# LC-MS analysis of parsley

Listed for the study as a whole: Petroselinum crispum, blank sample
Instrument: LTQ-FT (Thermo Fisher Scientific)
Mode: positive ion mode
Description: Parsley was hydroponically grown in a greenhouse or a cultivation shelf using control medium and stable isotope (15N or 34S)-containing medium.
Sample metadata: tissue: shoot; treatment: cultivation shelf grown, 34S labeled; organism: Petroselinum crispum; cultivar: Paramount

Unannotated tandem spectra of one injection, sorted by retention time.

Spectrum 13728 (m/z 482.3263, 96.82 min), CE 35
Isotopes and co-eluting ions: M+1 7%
465.432	5
464.236	100
450.661	4
442.370	4
439.531	3
424.496	3
422.673	2
421.108	3
410.447	2
349.162	2
341.421	50
301.192	2
275.312	2
220.958	2

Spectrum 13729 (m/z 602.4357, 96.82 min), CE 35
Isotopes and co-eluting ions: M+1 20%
584.430	100
583.516	33
566.467	21
556.298	17
539.550	54
440.962	28
417.310	38
416.393	89
415.435	47
394.318	18
376.280	36
362.332	18
308.252	19
280.952	16

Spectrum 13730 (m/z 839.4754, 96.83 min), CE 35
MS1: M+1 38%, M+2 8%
827.668	8
821.769	54
820.913	38
778.609	8
675.452	17
670.413	8
651.707	13
561.279	10
539.603	8
527.340	41
526.533	100
471.262	17
447.395	13
446.530	76

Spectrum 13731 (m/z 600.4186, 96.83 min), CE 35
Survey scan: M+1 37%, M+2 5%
583.588	13
582.543	89
581.362	24
564.501	15
508.476	19
507.534	16
492.454	11
415.255	100
297.260	9
230.983	12
222.273	9
221.122	24
209.075	10
207.125	13

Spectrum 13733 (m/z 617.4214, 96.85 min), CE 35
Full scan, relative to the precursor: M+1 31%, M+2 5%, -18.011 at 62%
599.633	100
599.023	39
581.524	13
571.088	5
559.682	6
541.226	9
523.494	5
415.390	4
394.931	5
377.376	7
371.403	6
355.339	5
331.226	4
233.160	6

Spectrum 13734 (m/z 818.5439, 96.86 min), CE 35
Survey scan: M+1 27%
771.811	76
731.768	72
698.388	63
683.332	68
677.655	63
656.626	63
590.579	59
562.404	55
559.195	72
524.454	100
487.264	71
420.453	76
348.292	55
247.293	66

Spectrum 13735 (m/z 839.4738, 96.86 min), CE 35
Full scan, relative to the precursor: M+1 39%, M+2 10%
821.859	25
820.716	88
802.635	13
784.326	13
781.604	23
727.691	10
693.345	14
675.479	47
650.264	13
639.471	12
613.404	11
527.362	75
526.514	100
428.523	14

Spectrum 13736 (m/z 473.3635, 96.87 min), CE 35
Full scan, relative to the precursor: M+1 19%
455.398	100
445.364	5
437.490	81
409.392	9
395.337	4
389.331	4
385.326	10
383.132	10
373.319	5
369.069	4
359.062	4
357.205	4
264.737	4
221.262	4

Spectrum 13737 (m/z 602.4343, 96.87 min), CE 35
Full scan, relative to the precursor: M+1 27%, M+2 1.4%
584.498	100
583.437	59
566.518	13
561.259	21
556.337	13
537.222	14
490.662	12
475.314	16
466.265	12
416.327	24
415.355	12
359.780	12
319.349	19
249.240	14

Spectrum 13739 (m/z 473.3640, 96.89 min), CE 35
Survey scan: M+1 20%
455.435	66
454.743	7
437.432	100
419.705	8
398.983	6
383.433	4
381.411	5
363.403	6
309.210	5
233.231	4
221.125	11
205.166	9
201.223	5
197.142	4

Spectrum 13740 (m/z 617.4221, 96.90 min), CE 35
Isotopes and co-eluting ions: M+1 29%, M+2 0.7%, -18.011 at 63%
599.553	100
598.943	15
581.529	29
575.948	3
571.111	6
559.523	10
523.405	3
444.667	3
442.118	4
431.490	11
285.029	6
233.175	6
225.220	7
221.202	13

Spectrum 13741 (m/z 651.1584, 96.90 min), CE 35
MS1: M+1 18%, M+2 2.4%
633.713	1
632.745	4
565.196	6
519.242	55
501.234	1
475.234	3
433.159	5
403.258	3
363.294	2
271.128	100

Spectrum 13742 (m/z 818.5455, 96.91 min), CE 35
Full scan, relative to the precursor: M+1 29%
761.412	44
759.301	59
731.913	45
616.457	67
566.561	60
556.979	44
523.429	36
509.464	100
493.368	51
491.594	62
478.232	51
474.112	44
437.144	47
354.958	43

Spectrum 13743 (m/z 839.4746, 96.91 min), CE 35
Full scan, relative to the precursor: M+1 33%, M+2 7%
820.753	100
794.724	20
781.619	23
780.500	25
779.408	32
723.629	14
675.776	50
667.219	12
550.438	19
527.390	61
526.535	77
515.786	14
447.695	37
428.437	12

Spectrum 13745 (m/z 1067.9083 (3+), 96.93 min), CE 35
1669.349	42
1463.360	80
1181.920	51
1147.062	92
1093.183	45
1092.525	47
1049.468	85
1017.234	64
1000.170	51
933.846	51
905.467	64
845.653	100
705.151	42
676.990	48

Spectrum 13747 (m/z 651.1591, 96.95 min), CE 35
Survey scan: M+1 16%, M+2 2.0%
633.476	2
632.507	2
607.247	1
565.205	5
519.164	67
475.216	3
433.096	5
403.244	2
363.285	2
271.170	100
205.032	1

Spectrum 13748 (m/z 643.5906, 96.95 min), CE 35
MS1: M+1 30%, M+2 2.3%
625.543	100
608.346	12
607.481	14
598.921	12
597.149	11
587.331	15
565.302	15
522.520	16
487.251	9
479.793	10
476.678	11
390.362	9
335.035	25
255.107	10

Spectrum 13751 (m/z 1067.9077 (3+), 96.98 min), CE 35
1476.119	30
1463.189	63
1333.443	25
1220.542	53
1212.222	25
1201.116	23
1092.720	33
1087.595	58
1050.837	30
1048.997	38
934.849	23
919.841	100
760.307	92
510.428	28

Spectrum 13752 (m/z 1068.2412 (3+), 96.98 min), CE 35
1462.972	64
1433.438	36
1384.861	44
1356.806	34
1334.370	80
1221.156	79
1201.441	78
1093.160	33
1092.376	43
1088.401	54
1017.346	86
1000.574	100
934.140	71
760.256	35

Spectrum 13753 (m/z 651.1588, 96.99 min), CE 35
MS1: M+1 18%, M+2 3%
633.558	1
632.621	4
565.231	6
519.135	74
501.267	1
475.136	5
433.149	5
403.282	3
363.254	4
271.153	100

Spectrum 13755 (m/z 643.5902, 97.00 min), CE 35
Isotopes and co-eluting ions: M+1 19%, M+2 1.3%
625.413	100
599.617	6
598.658	9
581.412	5
565.917	6
565.268	10
546.451	7
514.601	6
511.062	5
446.094	9
403.417	6
371.139	12
309.344	8
293.277	5

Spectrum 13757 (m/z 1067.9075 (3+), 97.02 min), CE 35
1766.969	40
1355.676	48
1333.657	39
1199.819	39
1093.085	73
1083.160	100
1017.584	56
1011.210	47
1000.913	49
933.905	51
924.999	43
760.554	49
677.877	34
675.225	35

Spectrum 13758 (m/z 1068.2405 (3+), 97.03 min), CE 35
1463.147	32
1356.881	66
1334.556	37
1221.244	76
1201.318	43
1128.047	25
1092.557	100
1017.952	41
1017.303	73
1000.678	56
946.299	23
934.148	49
884.635	26
675.562	28

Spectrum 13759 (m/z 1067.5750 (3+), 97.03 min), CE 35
1836.076	93
1453.165	51
1303.360	47
1221.324	54
1092.696	78
1015.134	82
1009.464	50
991.104	61
932.575	72
863.745	55
839.839	54
834.890	72
816.627	100
669.342	47

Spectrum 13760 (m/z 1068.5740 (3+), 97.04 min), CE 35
1463.755	82
1334.031	38
1256.935	83
1221.876	93
1221.142	35
1202.386	55
1201.440	46
1092.789	37
1089.269	45
1017.285	77
1001.022	100
934.510	88
774.629	32
760.192	39

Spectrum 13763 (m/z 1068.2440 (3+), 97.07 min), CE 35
1532.433	35
1463.019	45
1334.447	53
1333.525	50
1257.271	29
1256.396	33
1221.073	58
1201.307	46
1127.877	49
1092.689	53
1017.271	100
1000.389	68
884.536	29
760.133	49

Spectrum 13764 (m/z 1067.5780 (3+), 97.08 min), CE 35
1724.538	62
1507.688	65
1405.338	56
1192.094	69
1092.954	62
1091.245	100
999.491	71
944.438	47
933.907	83
909.931	62
733.651	67
623.634	67
492.983	83
462.494	50

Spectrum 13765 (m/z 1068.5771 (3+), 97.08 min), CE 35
1463.491	39
1334.407	22
1256.648	25
1221.588	48
1202.405	48
1201.359	49
1128.572	24
1092.796	55
1088.236	36
1018.460	37
1017.268	100
1000.986	54
934.230	37
760.419	35

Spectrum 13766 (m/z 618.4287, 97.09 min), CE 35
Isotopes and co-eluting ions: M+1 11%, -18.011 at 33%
600.366	100
599.455	43
582.476	32
581.675	11
577.123	7
561.641	7
559.525	7
526.399	8
490.566	7
432.455	8
431.466	10
345.377	6
223.250	6
221.148	7

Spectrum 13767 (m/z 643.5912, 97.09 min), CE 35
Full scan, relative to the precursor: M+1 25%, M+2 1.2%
626.538	9
625.451	100
624.715	20
607.541	15
599.386	17
598.414	9
593.320	10
582.366	19
581.657	9
571.677	12
505.172	11
487.404	20
453.449	14
392.439	10

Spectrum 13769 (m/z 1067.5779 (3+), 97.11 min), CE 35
1686.400	55
1082.743	55
1023.819	66
1020.259	35
1005.964	38
973.502	47
957.961	45
944.645	100
934.011	52
907.751	49
884.610	72
849.762	93
580.717	46
432.206	60

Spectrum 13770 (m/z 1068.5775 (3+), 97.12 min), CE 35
1463.453	60
1434.769	35
1335.449	33
1334.384	52
1221.338	81
1201.430	80
1093.062	65
1017.248	57
1001.183	48
1000.507	100
934.383	40
885.263	35
834.952	38
760.401	57

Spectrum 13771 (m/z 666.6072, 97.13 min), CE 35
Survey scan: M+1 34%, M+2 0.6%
648.652	100
647.969	93
635.351	26
631.243	40
625.524	29
602.896	31
588.427	31
581.718	21
535.367	24
532.280	23
528.408	31
478.498	27
414.356	21
401.300	22

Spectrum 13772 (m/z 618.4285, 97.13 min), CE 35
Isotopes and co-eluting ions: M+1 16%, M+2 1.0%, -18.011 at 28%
600.603	100
599.992	22
599.341	33
582.494	43
581.805	19
557.521	7
542.017	7
508.492	10
477.532	6
431.510	13
365.202	9
223.183	15
221.100	12
197.177	6

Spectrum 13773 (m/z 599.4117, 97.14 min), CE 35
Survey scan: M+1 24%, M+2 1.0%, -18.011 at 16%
581.436	100
563.526	18
553.266	8
543.420	10
515.477	64
507.433	24
431.279	10
419.390	10
387.401	8
365.206	9
299.158	9
249.094	9
221.178	27
203.159	9

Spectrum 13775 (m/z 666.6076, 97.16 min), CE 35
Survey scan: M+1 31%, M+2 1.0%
649.584	37
648.368	100
635.107	26
630.133	48
625.360	36
621.347	29
617.274	35
597.681	16
592.216	16
581.437	35
532.541	20
501.115	20
478.259	25
234.283	16

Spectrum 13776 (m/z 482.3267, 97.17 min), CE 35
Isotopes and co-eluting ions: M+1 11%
472.912	2
467.506	2
464.296	100
455.502	3
438.950	2
436.373	2
423.734	2
422.479	2
418.406	4
326.257	2
310.276	2
302.252	3
273.006	3
183.093	2

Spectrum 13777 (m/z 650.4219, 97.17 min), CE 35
633.502	7
632.530	40
631.748	13
461.344	11
443.433	6
401.371	14
363.287	100
272.285	6
271.253	24
251.247	7
249.149	7
223.276	14
211.195	8
197.169	18

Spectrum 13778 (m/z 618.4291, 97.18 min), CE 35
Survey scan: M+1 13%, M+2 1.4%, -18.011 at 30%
600.425	100
599.503	55
582.413	36
576.873	7
561.662	8
432.445	10
414.418	12
383.309	9
352.689	10
331.961	7
329.330	6
312.217	6
283.898	6
233.109	8

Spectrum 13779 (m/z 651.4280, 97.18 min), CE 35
633.451	4
632.339	3
565.265	7
519.160	63
500.922	2
475.221	3
433.116	5
403.281	3
364.343	1
363.410	5
362.779	1
271.088	100

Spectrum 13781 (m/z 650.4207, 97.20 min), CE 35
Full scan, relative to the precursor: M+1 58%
632.651	43
631.887	78
597.691	15
558.382	20
519.175	20
420.377	17
363.412	100
345.152	13
289.148	16
271.186	36
261.163	16
241.107	15
239.281	15
223.189	38

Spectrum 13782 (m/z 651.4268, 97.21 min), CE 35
633.486	3
632.697	4
565.195	6
519.125	70
501.310	2
475.241	3
433.139	4
420.458	1
403.164	3
364.364	1
363.318	4
313.222	1
271.066	100

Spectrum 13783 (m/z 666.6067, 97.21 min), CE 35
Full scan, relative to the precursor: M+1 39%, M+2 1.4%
657.655	54
649.845	75
649.056	56
648.388	100
620.289	88
610.260	86
609.461	56
518.769	49
514.168	43
504.598	42
444.479	41
325.211	42
309.340	40
216.971	45

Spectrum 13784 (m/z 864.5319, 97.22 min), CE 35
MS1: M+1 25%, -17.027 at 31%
847.866	10
847.073	100
845.749	7
743.218	13
723.743	5
699.602	3
683.294	14
654.108	4
575.477	3
519.335	9
401.125	4
355.219	4
315.279	3
296.041	4

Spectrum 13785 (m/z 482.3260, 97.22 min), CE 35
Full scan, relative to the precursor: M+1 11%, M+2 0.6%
467.392	7
465.542	6
464.279	100
440.356	3
435.692	5
421.232	9
408.056	4
342.695	4
319.280	3
314.274	5
301.302	3
282.063	4
170.951	3
169.195	4

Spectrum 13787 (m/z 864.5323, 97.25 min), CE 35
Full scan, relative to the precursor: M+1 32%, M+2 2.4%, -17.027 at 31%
847.775	3
847.097	100
845.700	6
839.070	4
829.389	6
805.694	5
743.411	14
683.225	7
639.268	3
615.374	3
567.189	7
483.466	4
477.652	3
355.277	5

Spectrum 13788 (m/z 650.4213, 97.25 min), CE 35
632.565	34
631.797	21
558.413	15
363.238	100
345.394	20
307.281	12
284.313	9
269.115	10
253.258	10
223.132	22
213.199	10
211.200	13
209.088	11
191.232	9

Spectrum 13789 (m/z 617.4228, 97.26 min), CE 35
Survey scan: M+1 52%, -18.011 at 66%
599.590	100
598.623	13
581.445	17
576.324	5
559.646	7
525.482	11
507.544	5
443.513	5
431.368	14
419.270	5
377.345	6
359.412	8
225.212	6
221.085	10

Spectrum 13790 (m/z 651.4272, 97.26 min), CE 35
633.542	3
632.541	4
565.172	7
558.209	2
519.210	64
475.118	4
433.205	5
403.189	2
363.350	9
345.113	1
271.163	100
225.130	1
223.149	3
209.168	2

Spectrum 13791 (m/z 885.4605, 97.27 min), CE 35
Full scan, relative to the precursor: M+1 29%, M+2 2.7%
866.201	4
814.300	11
771.655	5
767.506	4
752.386	3
749.031	4
745.621	6
721.536	100
713.753	6
680.830	4
602.743	3
597.423	4
557.721	9
552.329	4

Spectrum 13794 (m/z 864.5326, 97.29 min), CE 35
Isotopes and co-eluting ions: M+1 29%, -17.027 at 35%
854.901	3
847.322	100
846.711	3
845.445	11
836.325	3
805.630	5
803.430	3
765.227	3
743.292	19
683.175	15
665.502	6
607.400	5
567.065	3
446.917	4

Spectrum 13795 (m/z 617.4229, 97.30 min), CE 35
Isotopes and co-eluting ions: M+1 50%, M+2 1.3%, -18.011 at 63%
599.443	100
598.781	12
581.638	15
563.443	5
559.389	4
557.754	3
525.217	6
496.654	3
431.357	8
391.185	7
373.152	6
355.362	6
339.365	4
221.169	5

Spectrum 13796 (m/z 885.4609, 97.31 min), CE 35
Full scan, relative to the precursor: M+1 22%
868.047	8
866.462	14
856.615	4
845.002	3
839.725	4
828.722	3
825.470	3
815.690	3
771.657	3
757.742	3
743.761	3
721.493	100
637.612	3
628.426	4

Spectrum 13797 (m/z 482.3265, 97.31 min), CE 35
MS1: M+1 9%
465.213	11
464.296	100
445.544	3
440.260	5
437.409	5
435.191	4
410.045	4
395.943	4
341.421	59
331.178	3
234.172	3
215.118	4
201.770	5
156.895	4

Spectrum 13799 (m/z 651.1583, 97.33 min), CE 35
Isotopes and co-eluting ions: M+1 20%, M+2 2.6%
633.319	4
632.354	3
615.005	1
565.196	5
519.218	68
501.334	2
475.282	3
433.076	5
403.241	2
363.336	5
345.238	1
313.281	1
271.086	100

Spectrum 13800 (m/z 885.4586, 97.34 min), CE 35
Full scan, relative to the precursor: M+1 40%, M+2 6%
867.317	20
817.693	3
795.323	6
788.037	6
778.766	3
729.513	4
721.515	100
720.078	4
696.508	3
686.943	4
669.674	6
639.525	4
602.805	6
598.329	3

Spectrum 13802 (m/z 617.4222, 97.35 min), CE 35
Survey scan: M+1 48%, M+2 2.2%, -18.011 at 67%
599.529	100
598.443	6
589.815	5
581.402	18
559.642	6
525.384	5
431.403	14
377.406	7
373.657	3
315.342	3
309.380	3
279.349	3
235.166	3
221.154	12

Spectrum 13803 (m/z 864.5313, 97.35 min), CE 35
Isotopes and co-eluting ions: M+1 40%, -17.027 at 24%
848.252	26
847.142	100
818.936	5
811.535	2
761.457	7
744.328	7
743.304	7
684.515	4
683.243	15
665.582	4
611.469	3
526.420	2
511.284	3
329.345	6

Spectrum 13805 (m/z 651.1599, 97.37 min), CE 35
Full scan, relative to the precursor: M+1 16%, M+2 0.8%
633.457	2
632.508	5
607.089	1
565.093	5
519.163	70
501.180	2
475.127	4
433.117	5
421.386	1
403.305	3
363.328	4
271.075	100

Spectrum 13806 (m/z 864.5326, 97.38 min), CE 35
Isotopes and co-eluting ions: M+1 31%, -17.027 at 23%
848.268	76
847.391	100
846.690	18
744.594	6
743.369	46
699.435	5
684.366	7
683.266	18
679.176	12
665.330	6
656.008	6
639.436	6
593.512	5
460.420	5

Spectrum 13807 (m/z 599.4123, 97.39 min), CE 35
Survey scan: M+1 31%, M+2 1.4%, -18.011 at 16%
581.458	100
563.425	11
515.479	49
507.407	44
489.586	12
431.330	19
391.168	10
379.300	7
311.201	6
289.207	7
281.246	6
233.288	12
221.179	24
211.264	6

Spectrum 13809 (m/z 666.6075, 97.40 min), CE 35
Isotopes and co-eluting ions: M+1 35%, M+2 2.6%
650.265	9
649.436	100
645.748	17
632.595	26
605.683	12
600.225	9
598.727	12
597.518	9
541.376	9
535.241	35
477.427	9
465.220	13
311.311	10
287.078	26

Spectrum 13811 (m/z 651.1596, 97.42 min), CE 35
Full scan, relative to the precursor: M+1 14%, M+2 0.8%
633.371	2
632.551	3
607.195	2
565.220	6
519.125	68
501.175	1
475.250	4
433.186	6
403.270	2
363.308	2
313.134	1
271.073	100

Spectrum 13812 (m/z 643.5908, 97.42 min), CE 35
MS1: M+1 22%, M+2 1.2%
625.355	100
597.043	18
583.373	13
531.547	10
529.585	9
513.264	7
494.879	8
461.542	11
443.264	7
419.105	7
412.102	7
393.303	12
365.186	11
309.287	15

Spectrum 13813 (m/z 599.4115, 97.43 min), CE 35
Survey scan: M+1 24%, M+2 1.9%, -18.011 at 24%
581.460	100
571.627	7
563.508	13
541.359	10
515.397	44
507.544	46
431.364	8
395.474	7
391.434	13
377.380	6
355.418	6
271.138	8
233.231	9
221.113	18

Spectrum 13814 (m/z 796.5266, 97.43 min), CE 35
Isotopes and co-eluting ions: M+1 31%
779.108	39
776.915	28
764.427	36
734.506	100
733.659	77
721.384	36
716.700	29
651.274	44
577.377	24
572.262	30
539.590	39
468.271	24
446.470	37
418.065	31

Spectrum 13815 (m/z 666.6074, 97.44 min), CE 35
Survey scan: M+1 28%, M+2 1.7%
656.723	7
650.181	9
649.398	100
631.497	5
623.597	7
535.182	11
509.163	6
491.359	7
437.485	8
429.237	5
341.150	6
320.280	7
287.143	18
260.081	6

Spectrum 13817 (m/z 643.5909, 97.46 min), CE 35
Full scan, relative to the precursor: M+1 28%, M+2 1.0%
627.057	25
625.459	100
615.474	16
598.384	16
593.485	25
573.907	14
567.557	13
549.670	13
511.209	21
472.852	15
377.232	15
372.030	20
335.704	35
237.183	14

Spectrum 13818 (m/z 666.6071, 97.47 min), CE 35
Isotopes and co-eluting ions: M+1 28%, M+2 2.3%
650.545	11
649.615	100
648.959	23
631.408	21
621.307	14
618.775	13
582.660	14
573.687	11
555.505	15
535.252	17
454.694	15
437.254	14
429.061	12
350.287	12

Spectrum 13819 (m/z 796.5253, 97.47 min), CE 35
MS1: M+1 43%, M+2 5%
778.552	53
777.705	100
773.063	84
760.489	33
734.380	100
703.426	35
634.390	31
611.282	33
598.694	59
581.462	31
564.422	37
523.573	35
407.284	46
396.396	35

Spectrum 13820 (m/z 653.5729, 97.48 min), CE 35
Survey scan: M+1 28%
635.541	100
567.283	5
521.192	29
520.131	9
403.285	11
401.442	7
387.187	7
383.279	24
371.291	6
273.133	22
272.104	32
271.076	38
215.164	5
201.051	6

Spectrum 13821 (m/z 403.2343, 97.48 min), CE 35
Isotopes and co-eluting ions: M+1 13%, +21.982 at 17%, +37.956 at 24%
385.359	9
360.969	13
347.039	3
329.033	100
320.295	4
319.162	66
318.275	8
317.265	14
273.005	19
268.821	6
253.128	3
213.039	5
152.961	12
151.000	6

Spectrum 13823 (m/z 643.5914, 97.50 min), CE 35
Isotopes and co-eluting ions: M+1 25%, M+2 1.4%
626.471	24
625.406	100
622.741	11
611.461	31
589.363	10
581.395	14
579.308	18
576.017	13
574.826	10
519.451	17
515.581	17
505.608	22
361.160	11
267.925	12

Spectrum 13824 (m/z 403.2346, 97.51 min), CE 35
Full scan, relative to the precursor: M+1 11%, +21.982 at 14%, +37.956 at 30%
385.337	12
384.242	4
360.978	11
331.109	3
328.989	100
327.407	4
319.110	54
301.092	3
272.957	8
169.031	3
152.978	9
152.048	3
150.991	3
143.087	3

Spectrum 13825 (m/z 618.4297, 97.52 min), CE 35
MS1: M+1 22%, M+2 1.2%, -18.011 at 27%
600.622	91
599.858	100
582.495	58
575.255	14
525.645	16
521.077	15
451.264	12
431.483	14
394.481	13
393.366	33
363.344	17
253.125	13
223.043	29
209.199	14

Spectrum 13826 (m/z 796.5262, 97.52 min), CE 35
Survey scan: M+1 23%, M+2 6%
778.525	100
759.949	13
735.460	14
734.483	84
716.581	31
633.344	19
566.696	17
547.344	16
541.971	13
518.411	20
503.884	14
467.198	16
461.555	13
427.501	27

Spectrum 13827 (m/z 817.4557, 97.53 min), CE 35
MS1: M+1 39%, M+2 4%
799.513	60
798.579	100
743.651	23
665.506	21
654.690	45
652.553	30
590.303	20
567.316	32
539.104	21
537.566	25
536.277	27
521.443	34
507.487	23
491.125	22

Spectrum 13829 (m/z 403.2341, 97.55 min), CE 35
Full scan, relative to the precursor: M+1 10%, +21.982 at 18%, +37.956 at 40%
385.282	9
384.279	9
361.026	7
328.999	100
319.205	68
317.342	10
312.893	3
311.222	2
272.959	6
217.072	3
169.206	2
163.111	3
152.927	8
151.052	3

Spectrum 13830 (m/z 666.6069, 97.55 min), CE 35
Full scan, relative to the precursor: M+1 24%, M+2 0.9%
649.005	100
647.964	49
639.399	42
630.165	36
613.041	30
610.560	61
604.428	64
586.537	45
486.468	46
436.194	43
370.243	30
352.148	28
279.188	41
271.328	31

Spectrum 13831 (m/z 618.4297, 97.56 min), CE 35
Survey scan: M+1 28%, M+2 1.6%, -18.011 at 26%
600.544	100
599.675	23
582.447	30
581.748	14
576.816	9
572.376	8
557.779	12
400.983	7
394.413	16
393.049	13
363.002	8
314.281	11
233.164	21
187.066	7

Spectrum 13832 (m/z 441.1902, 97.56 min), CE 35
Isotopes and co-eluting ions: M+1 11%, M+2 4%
423.277	19
422.257	17
405.451	9
398.978	10
385.860	14
373.265	10
367.907	100
364.905	16
347.867	13
289.323	13
269.204	12
267.284	8
232.906	8
181.953	14

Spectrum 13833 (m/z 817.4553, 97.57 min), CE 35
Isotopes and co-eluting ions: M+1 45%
799.568	39
781.463	33
749.515	32
745.603	30
687.411	22
655.489	22
654.411	56
620.588	26
567.555	100
564.440	30
540.320	25
507.281	73
313.122	30
289.081	27

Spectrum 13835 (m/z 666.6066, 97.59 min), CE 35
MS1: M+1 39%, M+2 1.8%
657.376	20
649.362	19
648.294	100
613.615	20
608.249	18
604.132	18
599.472	37
581.080	20
569.460	26
554.433	35
550.934	19
504.294	23
448.316	24
413.356	19

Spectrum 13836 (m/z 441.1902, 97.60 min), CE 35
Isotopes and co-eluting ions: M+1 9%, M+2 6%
423.340	25
385.874	24
384.190	14
381.467	7
373.367	9
367.994	100
324.250	17
315.282	7
294.046	5
277.346	9
250.987	11
164.094	7

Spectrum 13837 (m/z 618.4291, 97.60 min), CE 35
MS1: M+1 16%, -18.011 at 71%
600.562	100
599.870	27
599.247	18
582.405	39
572.457	11
564.470	15
445.454	10
394.166	9
393.208	37
359.409	11
289.154	10
259.265	13
255.070	11
209.118	11

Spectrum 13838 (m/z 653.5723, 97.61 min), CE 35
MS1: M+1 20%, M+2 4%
636.328	4
635.617	100
521.169	29
519.205	8
439.459	4
401.384	9
389.316	5
387.182	5
383.357	18
303.151	4
273.146	23
272.178	24
271.187	37
215.036	4

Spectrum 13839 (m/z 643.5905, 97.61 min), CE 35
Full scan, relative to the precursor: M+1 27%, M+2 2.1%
626.636	100
616.494	6
612.420	9
608.468	14
607.696	6
578.952	11
573.228	6
562.772	7
528.585	8
523.567	5
505.053	6
476.518	6
355.155	6
241.034	6

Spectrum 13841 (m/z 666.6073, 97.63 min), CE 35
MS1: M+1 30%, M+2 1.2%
648.611	100
636.764	51
630.588	44
625.357	22
620.668	19
599.456	32
568.295	19
518.398	15
483.323	22
476.873	22
452.778	15
448.340	14
436.347	13
403.448	20

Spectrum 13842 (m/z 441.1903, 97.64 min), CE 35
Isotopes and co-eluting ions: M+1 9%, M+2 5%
431.673	14
423.476	65
422.322	18
405.684	9
384.288	8
383.378	23
381.345	10
367.977	100
352.432	9
303.101	12
301.124	11
291.193	10
282.346	8
190.212	9

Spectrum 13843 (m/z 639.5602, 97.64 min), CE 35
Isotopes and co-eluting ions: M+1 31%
622.330	13
621.447	100
611.762	16
607.527	12
595.430	7
563.305	9
425.135	6
407.115	36
406.491	15
389.331	94
387.128	10
371.298	20
369.271	12
317.169	6

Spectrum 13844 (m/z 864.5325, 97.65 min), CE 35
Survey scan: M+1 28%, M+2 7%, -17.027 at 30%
855.890	4
847.353	100
846.715	44
799.574	5
765.394	5
763.421	9
743.323	45
683.121	14
671.764	5
604.880	5
594.960	5
593.335	5
574.572	6
251.204	5
